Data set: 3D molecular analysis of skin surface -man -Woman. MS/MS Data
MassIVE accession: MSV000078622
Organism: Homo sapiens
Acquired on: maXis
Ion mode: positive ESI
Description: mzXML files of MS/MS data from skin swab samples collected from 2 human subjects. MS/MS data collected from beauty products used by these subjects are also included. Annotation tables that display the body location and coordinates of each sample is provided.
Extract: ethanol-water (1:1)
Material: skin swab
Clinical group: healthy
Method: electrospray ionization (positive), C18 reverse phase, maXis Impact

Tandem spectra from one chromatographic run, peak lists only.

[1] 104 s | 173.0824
strong (>30%): 122.009 127.963 130.040 140.097 153.087 171.134
medium (5-30%): 130.061 171.017

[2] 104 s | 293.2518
strong (>30%): 139.035 142.114 160.134 228.032
medium (5-30%): 109.010 112.111 123.044 125.053 135.002 142.043 182.009 183.098 205.093 219.152 223.141 234.189 235.075 273.111 274.062

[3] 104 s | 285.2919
strong (>30%): 128.992 139.110 225.078 283.156
medium (5-30%): 111.112 192.775 242.995 244.222

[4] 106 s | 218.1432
strong (>30%): 131.006 135.002 155.110 159.101 161.062 170.975 174.993 183.106 185.113 199.137 201.119 201.187 202.021

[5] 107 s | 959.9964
strong (>30%): 796.782 959.982
medium (5-30%): 373.129 436.075 441.357 501.141 675.065 820.956 829.485 944.220 957.999
weak (<5%): 350.219

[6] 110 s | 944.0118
strong (>30%): 223.109 239.053 300.833 379.954 385.080 433.988 443.870 742.784 794.027 888.015
medium (5-30%): 284.801 441.809 543.377 698.788 863.796

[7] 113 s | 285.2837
strong (>30%): 121.070 133.028 141.169 182.896 192.065 193.059 221.035 222.782 223.093 224.922 225.111 241.988 244.987 247.248 260.990 265.251 266.260 283.083 283.127 283.161 285.280 285.285

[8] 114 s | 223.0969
strong (>30%): 108.995 116.980 131.985 149.012 159.976 179.033 180.998 181.065 183.985 191.029 193.045 195.119 197.037 197.081 204.057 206.155
medium (5-30%): 144.047 205.156

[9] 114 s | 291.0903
strong (>30%): 139.039 160.136
medium (5-30%): 94.999 100.987 103.053 119.053 120.050 123.045 124.049 146.120 147.040 148.051 149.063 161.136 165.053 166.056 172.809 208.953 231.065 273.216 274.078 289.132

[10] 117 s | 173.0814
strong (>30%): 95.049 114.054 132.006 140.104 143.105 153.096 156.078 173.077
medium (5-30%): 136.010 139.072 140.024 146.132 151.074 153.032 155.030 155.070 171.134
weak (<5%): 135.025

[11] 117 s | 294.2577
strong (>30%): 120.078 144.047 151.067 160.134 183.004 202.958 292.094
medium (5-30%): 114.130 142.123 166.082 182.087 211.041 225.144 233.105 241.082 242.109 251.052 257.140 270.839
weak (<5%): 191.853 229.929

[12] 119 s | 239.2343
strong (>30%): 100.991 111.133 156.016 177.007 185.934 187.051 191.005 221.036 222.233 237.014 237.084 237.130

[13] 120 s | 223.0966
strong (>30%): 223.095
medium (5-30%): 141.959 144.992 158.897 159.970 167.034 174.985 175.973 180.121 183.101 188.040 189.122 193.087 195.189 205.044 221.078 221.133

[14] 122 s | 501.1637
strong (>30%): 133.094 138.065 173.050 195.128 226.954 240.026 241.282 252.938 261.026 283.160 295.119 323.222 377.989 381.005 381.242 381.985 384.080 395.114 414.287 421.034 442.859
medium (5-30%): 225.102

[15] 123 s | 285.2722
strong (>30%): 86.882 123.045 160.142 165.088 169.194 193.992 195.119 223.094 224.100 225.112 227.836 234.048 263.016 266.264 283.048 283.154 283.257
medium (5-30%): 194.997 225.215 243.063 251.100 265.238

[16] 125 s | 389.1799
strong (>30%): 149.026 199.967 215.987 217.203 226.160 247.064 267.109 291.078 319.113 343.208 347.112 350.104 355.186 359.068 387.097
medium (5-30%): 149.902 240.276

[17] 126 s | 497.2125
strong (>30%): 120.048 150.073 153.051 185.079 186.086 194.064 209.108 251.093 283.147 289.068 297.128 318.140 347.125 369.142 404.118 441.223 460.330 483.378
medium (5-30%): 191.093 379.066 380.151 396.152

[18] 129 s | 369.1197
strong (>30%): 143.105 167.076 225.045 327.185 330.823 348.415 367.172 369.115
medium (5-30%): 123.043 132.879 132.991 137.057 185.086 233.069 233.933 255.248 271.089 311.052 367.134

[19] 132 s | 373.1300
strong (>30%): 176.801 203.057 210.972 212.077 235.094 239.071 285.049 289.099 310.014 326.127 353.041 355.115 357.207 371.164 371.245
medium (5-30%): 84.864 137.054 371.133

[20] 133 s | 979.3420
strong (>30%): 501.151 502.167
medium (5-30%): 209.085 314.131 342.913 348.999 396.136 471.144 489.181 496.200 503.159 541.156 582.040 626.846 637.962 665.246 693.988 732.637 760.570 905.704 938.158 977.185

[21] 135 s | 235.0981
strong (>30%): 111.056 144.992 161.098 173.076 188.986 191.002 194.911 217.109 217.141 229.229 235.096
medium (5-30%): 170.063 170.172 197.045 233.029

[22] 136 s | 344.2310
strong (>30%): 110.035 125.059 153.055 154.062 177.108 185.082 327.202
medium (5-30%): 95.010 111.045 126.065 139.036 140.041 155.027 163.072 177.089 186.083 203.024 266.024 286.092 317.101 328.205 342.295

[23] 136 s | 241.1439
strong (>30%): 124.975 125.098 149.104 169.977 170.970 183.009 195.125 197.054 207.082 210.137 215.105 219.078 222.114 239.130
medium (5-30%): 96.074

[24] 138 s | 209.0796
strong (>30%): 99.045 129.026 137.066 142.979 145.100 149.099 151.113 189.106 194.045 209.079
medium (5-30%): 166.059

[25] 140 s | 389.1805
strong (>30%): 389.177
medium (5-30%): 127.886 150.027 167.029 186.140 197.252 231.171 235.237 274.029 280.158 303.087 324.139 347.005 350.070 360.000 379.159 384.182 387.235

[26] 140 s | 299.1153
strong (>30%): 125.133 135.118 143.117 152.054 161.027 179.036 183.063 185.095 189.019 198.989 214.053 216.122 223.168 225.003 226.017 250.057 251.094 259.064 259.107 268.075 283.034 297.130

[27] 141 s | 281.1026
strong (>30%): 109.941 120.908 123.051 133.030 137.098 139.110 148.075 174.093 187.076 197.084 201.007 211.024 219.066 221.076 223.052 223.088 229.003 233.048 241.054 259.066 263.099 268.073

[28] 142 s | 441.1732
strong (>30%): 441.169
medium (5-30%): 119.045 140.975 204.080 231.098 235.115 239.068 253.138 254.082 257.092 307.126 310.691 318.836 379.046 394.099 401.198 403.050 403.114 418.120 436.234 439.269 439.365

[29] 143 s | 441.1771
strong (>30%): 169.044 185.815 186.002 207.107 209.085 221.071 242.103 243.122 261.042 302.301 345.139 362.739 367.035 368.122 409.255 420.202 439.194
medium (5-30%): 259.004 316.170 344.677

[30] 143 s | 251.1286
strong (>30%): 251.126
medium (5-30%): 87.021 112.004 161.002 161.063 168.111 172.067 187.081 189.052 191.068 197.129 199.132 203.032 209.088 213.750 215.131 216.105 223.026 223.094 229.027 233.130 249.073

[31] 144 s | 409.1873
strong (>30%): 97.013 123.043 165.057 166.015 195.066 209.079 231.068 261.129 278.156 279.040 288.061 300.225 323.147 332.087 333.296 337.027 339.212 359.109 368.229 383.141 392.141 407.185

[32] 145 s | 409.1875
strong (>30%): 136.059 163.038 209.082 229.142 241.134 243.122 249.076 261.116 270.201 276.132 322.700 338.153 349.073 361.107 369.100 375.158 383.386 386.776 387.219 392.189 393.273 396.223

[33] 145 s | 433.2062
strong (>30%): 433.208
medium (5-30%): 95.086 111.093 119.045 169.985 189.065 223.079 235.100 240.976 256.123 284.129 284.186 341.143 363.137 373.133 373.433 392.808 395.190 411.234 415.207 420.997 431.119

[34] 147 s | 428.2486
strong (>30%): 103.956 202.083 223.097 373.091 383.149 402.878 407.361 411.220 412.224 428.251
medium (5-30%): 191.098 226.166 267.122 292.081 296.194 336.158 380.058 411.125 414.092 416.189 425.222 426.697

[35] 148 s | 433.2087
strong (>30%): 433.205
medium (5-30%): 123.042 172.054 185.056 187.089 209.100 229.112 233.081 255.063 256.072 265.005 269.185 275.088 303.083 314.996 331.681 354.114 371.252 384.295 389.136 431.119 431.206

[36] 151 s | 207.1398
strong (>30%): 78.993 123.080 128.922 136.973 137.096 141.092 149.099 189.093 189.125 191.109 205.087
medium (5-30%): 108.025

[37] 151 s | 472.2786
strong (>30%): 177.109 455.249 456.246
medium (5-30%): 102.000 133.095 162.062 217.112 219.076 225.066 243.154 251.062 283.057 284.149 305.162 317.105 361.387 409.171 413.077 457.270 469.125 469.172 470.162

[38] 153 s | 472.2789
strong (>30%): 455.245
medium (5-30%): 115.113 115.868 129.068 133.048 133.085 187.084 192.076 193.848 205.866 243.097 283.060 283.127 286.038 289.166 305.155 311.056 377.277 419.247 455.033 456.252 472.281

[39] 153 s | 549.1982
strong (>30%): 110.982 147.070 161.042 181.097 187.143 189.051 233.078 236.099 263.126 274.121 309.202 355.085 365.123 365.203 380.683 413.942 462.116 480.661 503.157 525.680 532.317 542.933

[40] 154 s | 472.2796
strong (>30%): 455.251
medium (5-30%): 98.971 133.055 133.090 177.110 207.056 221.133 243.126 261.134 268.747 295.126 305.156 317.767 365.450 378.887 406.650 411.216 412.219 424.783 437.257 456.244 469.112

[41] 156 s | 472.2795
strong (>30%): 455.248
medium (5-30%): 111.047 123.045 133.104 156.110 178.118 199.094 215.131 219.123 220.022 241.243 260.094 261.134 305.172 349.177 370.091 392.970 393.100 431.686 456.251 457.239 472.277

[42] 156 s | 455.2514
strong (>30%): 133.090 455.247
medium (5-30%): 121.044 220.126 232.098 243.843 261.132 262.136 277.148 283.077 309.128 315.211 345.054 363.133 363.221 369.135 371.130 387.031 393.195 453.161 453.188 453.220

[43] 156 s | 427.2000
strong (>30%): 107.086 110.068 184.066 205.119 222.078 227.140 230.950 241.141 257.112 265.139 266.134 290.108 308.985 321.689 355.130 367.203 367.260 384.089 411.217 424.862 425.220 425.299

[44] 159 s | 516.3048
strong (>30%): 499.273 516.297
medium (5-30%): 95.047 109.031 145.049 177.111 199.099 213.108 223.139 255.124 261.126 277.089 283.174 306.160 307.097 365.059 384.077 419.163 438.273 455.255 500.278 513.249

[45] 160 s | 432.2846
strong (>30%): 415.251 432.279
medium (5-30%): 98.098 133.086 177.110 189.832 217.159 221.142 222.141 226.984 297.188 305.928 317.089 342.100 353.041 371.210 379.202 383.235 416.253 417.274 423.112 430.686

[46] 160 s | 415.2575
strong (>30%): 147.046 166.855 167.017 177.108 184.058 219.120 221.142 236.935 251.125 251.154 258.223 284.076 285.066 311.088 323.223 325.104 379.210 398.175 398.243 413.073 413.217 415.253

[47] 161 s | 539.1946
strong (>30%): 129.075 147.041 151.108 163.077 167.068 175.038 191.038 198.094 209.011 209.080 236.965 281.068 295.116 323.108 338.150 341.125 357.956 405.211 498.507 519.285 536.684 537.237

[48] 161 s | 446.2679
strong (>30%): 139.037 149.128 152.047 160.992 195.120 214.082 216.980 221.080 243.057 247.136 263.123 265.118 266.150 290.159 305.135 383.114 385.232 386.174 412.260 429.238 430.226 443.266

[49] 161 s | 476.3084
strong (>30%): 476.306
medium (5-30%): 109.029 133.090 159.081 159.943 181.060 258.108 295.104 297.147 303.184 332.759 338.201 383.325 385.072 429.151 438.177 441.274 450.857 456.236 459.276 460.285 474.255

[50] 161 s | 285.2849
strong (>30%): 125.095 169.119 212.092 247.123 283.150
medium (5-30%): 137.061 158.998 161.055 181.057 204.029 213.113 214.108 225.105 226.106 242.258 244.991 253.113 260.017 265.148 269.188 270.169 283.072

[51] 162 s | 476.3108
strong (>30%): 459.279 476.311
medium (5-30%): 83.079 133.081 133.113 150.078 151.079 177.113 194.944 221.135 237.949 259.167 297.147 327.195 334.984 346.171 398.246 413.987 422.044 422.273 433.316 441.244

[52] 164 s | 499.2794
strong (>30%): 137.059 140.062 155.070 161.057 163.099 181.044 199.025 271.096 285.106 343.101 390.130 401.222 411.220 445.661 455.253 499.273
medium (5-30%): 95.024 199.056 246.135 393.104 497.255 497.735

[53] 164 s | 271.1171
strong (>30%): 95.049 101.027 134.113 137.003 145.025 160.132 191.079 210.042 211.009 213.114 221.116 225.081 226.088 229.017 233.166 234.231 235.210 248.257 254.139 269.106 269.137 269.237

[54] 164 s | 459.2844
strong (>30%): 133.089 176.103 265.163 459.284
medium (5-30%): 175.103 176.917 177.111 184.093 221.089 221.138 257.127 266.157 295.092 297.127 311.203 316.371 327.195 329.019 416.254 451.161 456.295 457.153

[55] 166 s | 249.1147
strong (>30%): 249.113
medium (5-30%): 116.064 128.063 187.075 231.099
weak (<5%): 109.943 114.867 125.042 141.075 142.075 159.080 169.980 183.043 189.089 205.108 208.054 213.052 216.078 219.101 226.879 231.121 238.761

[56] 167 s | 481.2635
strong (>30%): 106.030 116.063 129.075 133.090 151.067 167.078 181.058 209.123 223.067 223.174 231.141 236.105 249.101 251.127 267.157 271.069 293.136 303.127 305.097 320.092 321.104 467.261

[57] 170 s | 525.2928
strong (>30%): 525.286
medium (5-30%): 181.047 186.081 199.058 219.098
weak (<5%): 92.062 151.040 175.072 185.080 188.106 189.101 207.010 218.952 249.111 307.120 313.089 323.000 352.069 356.102 379.163 489.744 493.119

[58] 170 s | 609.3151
strong (>30%): 609.309
medium (5-30%): 121.101 139.002 146.075 155.939 167.078 184.074 218.090 231.056 279.137 317.172 331.721 353.205 368.069 409.171 414.190 424.931 476.108 501.111 567.142 606.270 607.205

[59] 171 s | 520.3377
strong (>30%): 503.305 504.308 520.331
medium (5-30%): 133.085 177.111 218.746 219.105 221.138 245.047 251.128 265.164 283.171 298.136 305.124 307.153 371.230 383.106 407.132 450.409 459.290 475.162 505.313

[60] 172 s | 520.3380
strong (>30%): 503.303
medium (5-30%): 123.043 133.088 159.106 177.049 188.087 219.104 220.102 221.143 225.075 239.090 283.140 305.090 307.149 341.143 358.099 359.679 372.223 406.213 455.127 504.307 505.321

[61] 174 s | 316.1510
strong (>30%): 316.149
medium (5-30%): 116.976 134.116 149.065 155.036 161.060 161.103 166.064 166.087 171.037 182.052 202.978 207.150 244.232 263.144 274.016 283.154 283.787 287.146 305.149 313.662 314.149

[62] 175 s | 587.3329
strong (>30%): 133.084 155.065 181.052 585.199 585.279 587.332
medium (5-30%): 99.998 111.045 175.099 177.105 197.087 199.096 251.128 263.136 309.111 313.134 315.042 333.162 349.832 393.199 405.023 421.182

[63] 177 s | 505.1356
strong (>30%): 505.129
medium (5-30%): 109.062 128.960 133.085 135.076 153.060 176.111 191.146 208.031 209.156 213.183 247.090 253.068 294.990 323.076 364.295 379.163 423.079 425.215 437.790 461.663 502.137
